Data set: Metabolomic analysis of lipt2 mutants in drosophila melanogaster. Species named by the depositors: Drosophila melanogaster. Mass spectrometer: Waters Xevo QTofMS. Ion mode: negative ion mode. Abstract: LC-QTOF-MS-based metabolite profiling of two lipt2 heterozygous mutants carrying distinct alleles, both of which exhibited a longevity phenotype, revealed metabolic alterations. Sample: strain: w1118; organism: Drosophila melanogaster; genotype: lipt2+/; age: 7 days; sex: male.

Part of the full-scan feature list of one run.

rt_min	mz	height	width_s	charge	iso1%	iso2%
14.64	392.287	1.5e1	5	-	-	-
14.65	60.015	1.1e1	7	-	-	-
14.65	125.046	8.5e0	6	-	-	-
14.65	87.042	6.1e0	6	-	-	-
14.66	105.014	6.1e0	6	-	-	-
14.67	696.310	9.1e0	5	-	-	-
14.67	143.105	8.1e0	10	-	-	-
14.71	625.529	1.2e1	4	-	-	-
14.73	282.044	1.5e1	4	-	-	-
14.77	115.925	1.4e1	6	-	-	-
14.77	126.936	1.4e1	6	-	-	-
14.77	685.571	4.1e0	7	-	-	-
14.78	105.020	1.0e1	5	-	-	-
14.78	128.004	7.1e0	4	-	-	-
14.78	341.110	6.1e0	7	-	-	-
14.78	82.946	4.1e0	6	-	-	-
14.79	91.006	9.3e0	17	-	-	-
14.79	200.171	9.3e0	5	-	-	-
14.83	142.021	1.0e1	4	-	-	-
14.83	143.022	6.5e0	5	-	-	-
14.85	128.000	7.1e0	6	-	-	-
14.87	392.296	1.3e1	10	-	-	-
14.87	110.977	1.2e1	5	-	-	-
14.90	131.154	8.7e0	6	-	-	-
14.92	157.119	5.2e0	5	-	-	-
14.92	254.218	3.3e0	5	-	-	-
14.93	87.005	4.1e0	10	-	-	-
14.95	115.918	9.8e0	8	-	-	-
14.98	521.349	6.1e0	7	-	-	-
14.98	156.987	5.7e0	7	-	-	-
14.98	847.462	4.1e0	3	-	-	-
14.99	179.059	7.0e0	10	-	-	-
15.01	387.104	4.1e0	6	-	-	-
15.05	461.339	1.1e1	6	-	-	-
15.07	87.042	6.1e0	6	-	-	-
15.08	182.990	1.1e1	5	-	-	-
15.08	157.088	8.5e0	4	-	-	-
15.09	197.006	1.3e1	6	-	-	-
15.11	162.917	1.4e1	5	-	-	-
15.11	60.017	7.0e0	4	-	-	-
